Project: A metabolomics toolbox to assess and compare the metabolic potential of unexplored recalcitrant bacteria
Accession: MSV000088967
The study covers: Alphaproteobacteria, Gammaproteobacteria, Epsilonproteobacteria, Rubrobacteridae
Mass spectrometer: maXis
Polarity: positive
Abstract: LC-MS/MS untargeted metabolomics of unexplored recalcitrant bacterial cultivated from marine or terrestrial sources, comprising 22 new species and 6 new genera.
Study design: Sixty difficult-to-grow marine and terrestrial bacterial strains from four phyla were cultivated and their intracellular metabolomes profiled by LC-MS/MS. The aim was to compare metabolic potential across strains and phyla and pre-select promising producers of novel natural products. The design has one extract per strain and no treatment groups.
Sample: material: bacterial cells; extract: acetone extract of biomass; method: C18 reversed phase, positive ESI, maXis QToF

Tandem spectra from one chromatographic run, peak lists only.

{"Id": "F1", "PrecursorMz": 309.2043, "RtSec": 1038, "peak_list": [[197.079, 5], [309.205, 100]]}

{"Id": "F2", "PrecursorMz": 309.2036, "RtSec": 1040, "peak_list": [[81.069, 2], [197.079, 6], [309.205, 100]]}

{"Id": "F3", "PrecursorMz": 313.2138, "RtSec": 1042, "peak_list": [[311.256, 100], [313.214, 72]]}

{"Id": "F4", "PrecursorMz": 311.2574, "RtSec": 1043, "peak_list": [[81.070, 1], [309.205, 2], [311.257, 100]]}

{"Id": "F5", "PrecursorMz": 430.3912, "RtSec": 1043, "peak_list": [[311.296, 100], [312.299, 22], [325.275, 4], [430.391, 30]]}

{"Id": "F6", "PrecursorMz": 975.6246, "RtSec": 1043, "peak_list": [[199.133, 3], [973.587, 10], [975.623, 100]]}

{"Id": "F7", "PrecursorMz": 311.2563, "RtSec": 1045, "peak_list": [[311.221, 3], [311.257, 100]]}

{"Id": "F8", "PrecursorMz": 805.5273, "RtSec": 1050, "peak_list": [[802.972, 3], [803.467, 2], [803.511, 11], [805.526, 100]]}

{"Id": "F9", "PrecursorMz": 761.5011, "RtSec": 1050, "peak_list": [[297.242, 3], [759.444, 3], [759.484, 11], [761.500, 100]]}

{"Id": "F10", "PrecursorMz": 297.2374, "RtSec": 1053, "peak_list": [[297.240, 100]]}

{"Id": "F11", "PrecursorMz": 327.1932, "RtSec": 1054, "peak_list": [[91.054, 11], [95.085, 11], [325.274, 32], [327.193, 100]]}

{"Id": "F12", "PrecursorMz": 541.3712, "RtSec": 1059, "peak_list": [[89.059, 2], [502.312, 2], [539.349, 4], [539.848, 2], [541.371, 100]]}

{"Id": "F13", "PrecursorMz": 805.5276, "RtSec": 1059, "peak_list": [[507.277, 1], [803.042, 1], [803.470, 1], [803.512, 2], [805.528, 100]]}

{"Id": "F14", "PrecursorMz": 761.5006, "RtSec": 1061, "peak_list": [[463.250, 1], [759.481, 2], [761.500, 100]]}

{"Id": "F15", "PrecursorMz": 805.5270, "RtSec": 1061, "peak_list": [[215.127, 1], [507.278, 1], [803.510, 1], [805.527, 100]]}

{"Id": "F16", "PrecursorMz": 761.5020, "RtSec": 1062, "peak_list": [[759.482, 1], [761.501, 100]]}

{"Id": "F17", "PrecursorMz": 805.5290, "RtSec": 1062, "peak_list": [[507.277, 1], [803.511, 1], [805.527, 100]]}

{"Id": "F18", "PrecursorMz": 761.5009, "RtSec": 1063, "peak_list": [[463.251, 1], [761.501, 100]]}

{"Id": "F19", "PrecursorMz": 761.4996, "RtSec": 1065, "peak_list": [[761.501, 100], [761.882, 1]]}

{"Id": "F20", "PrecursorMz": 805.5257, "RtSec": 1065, "peak_list": [[507.277, 1], [805.528, 100]]}

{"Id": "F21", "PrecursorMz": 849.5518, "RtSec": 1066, "peak_list": [[551.303, 1], [849.554, 100]]}

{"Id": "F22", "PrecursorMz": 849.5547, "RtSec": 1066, "peak_list": [[551.303, 1], [849.555, 100]]}

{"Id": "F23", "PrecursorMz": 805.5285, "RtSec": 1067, "peak_list": [[507.278, 1], [805.528, 100]]}

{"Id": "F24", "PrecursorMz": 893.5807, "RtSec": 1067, "peak_list": [[595.329, 1], [893.581, 100]]}

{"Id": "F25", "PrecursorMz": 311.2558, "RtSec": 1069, "peak_list": [[311.256, 100]]}

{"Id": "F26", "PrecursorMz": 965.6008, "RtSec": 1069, "peak_list": [[765.422, 1], [777.496, 1], [963.619, 2], [965.599, 100]]}

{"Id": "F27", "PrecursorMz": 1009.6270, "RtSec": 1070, "peak_list": [[809.448, 2], [821.517, 1], [1007.643, 2], [1009.627, 100]]}

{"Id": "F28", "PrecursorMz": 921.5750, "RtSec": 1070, "peak_list": [[721.394, 1], [733.471, 1], [919.591, 1], [921.575, 100]]}

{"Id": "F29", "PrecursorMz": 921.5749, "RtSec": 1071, "peak_list": [[721.399, 1], [919.592, 1], [921.574, 100]]}

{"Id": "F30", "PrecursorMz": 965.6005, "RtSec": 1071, "peak_list": [[777.495, 1], [963.616, 2], [965.601, 100]]}

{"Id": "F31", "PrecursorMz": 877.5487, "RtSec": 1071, "peak_list": [[875.529, 1], [875.566, 1], [877.549, 100]]}

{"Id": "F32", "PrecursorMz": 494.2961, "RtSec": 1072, "peak_list": [[89.060, 2], [215.128, 3], [227.200, 7], [494.295, 100]]}

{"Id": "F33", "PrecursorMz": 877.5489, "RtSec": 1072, "peak_list": [[875.536, 1], [875.566, 1], [877.548, 100]]}

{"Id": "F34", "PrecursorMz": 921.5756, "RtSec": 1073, "peak_list": [[919.585, 2], [921.574, 100]]}

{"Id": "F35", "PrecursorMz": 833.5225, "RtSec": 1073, "peak_list": [[831.509, 1], [831.541, 1], [833.523, 100]]}

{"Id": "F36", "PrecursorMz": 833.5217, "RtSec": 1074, "peak_list": [[831.540, 1], [833.522, 100]]}

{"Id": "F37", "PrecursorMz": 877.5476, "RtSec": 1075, "peak_list": [[875.529, 1], [875.571, 2], [877.549, 100]]}

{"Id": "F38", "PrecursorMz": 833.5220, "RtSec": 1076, "peak_list": [[831.498, 1], [831.540, 1], [833.522, 100]]}

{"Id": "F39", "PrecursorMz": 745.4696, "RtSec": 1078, "peak_list": [[376.318, 3], [743.446, 2], [743.492, 2], [743.941, 1], [745.469, 100]]}

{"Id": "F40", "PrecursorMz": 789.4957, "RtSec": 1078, "peak_list": [[787.479, 2], [787.512, 4], [789.496, 100]]}

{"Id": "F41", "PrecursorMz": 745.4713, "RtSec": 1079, "peak_list": [[376.319, 6], [392.294, 2], [743.453, 2], [743.490, 7], [745.470, 100]]}

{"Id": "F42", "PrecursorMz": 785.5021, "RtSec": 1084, "peak_list": [[311.256, 2], [497.325, 2], [783.484, 2], [785.502, 100]]}

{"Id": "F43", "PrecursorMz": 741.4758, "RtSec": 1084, "peak_list": [[740.436, 1], [740.460, 1], [740.953, 1], [741.475, 100]]}

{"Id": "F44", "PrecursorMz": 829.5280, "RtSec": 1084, "peak_list": [[551.303, 1], [827.507, 1], [829.528, 100]]}

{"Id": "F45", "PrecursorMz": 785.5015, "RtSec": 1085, "peak_list": [[783.478, 1], [785.501, 100]]}

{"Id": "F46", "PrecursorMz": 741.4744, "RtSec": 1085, "peak_list": [[739.448, 1], [741.476, 100]]}

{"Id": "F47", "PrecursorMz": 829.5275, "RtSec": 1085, "peak_list": [[829.528, 100]]}

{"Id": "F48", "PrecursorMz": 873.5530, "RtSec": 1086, "peak_list": [[871.532, 1], [871.569, 2], [873.555, 100]]}

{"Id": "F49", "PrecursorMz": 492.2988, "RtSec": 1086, "peak_list": [[89.059, 2], [492.298, 100]]}

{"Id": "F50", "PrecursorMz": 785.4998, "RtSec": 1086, "peak_list": [[784.473, 2], [785.502, 100]]}

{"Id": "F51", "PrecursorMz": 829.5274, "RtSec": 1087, "peak_list": [[199.134, 2], [829.528, 100]]}
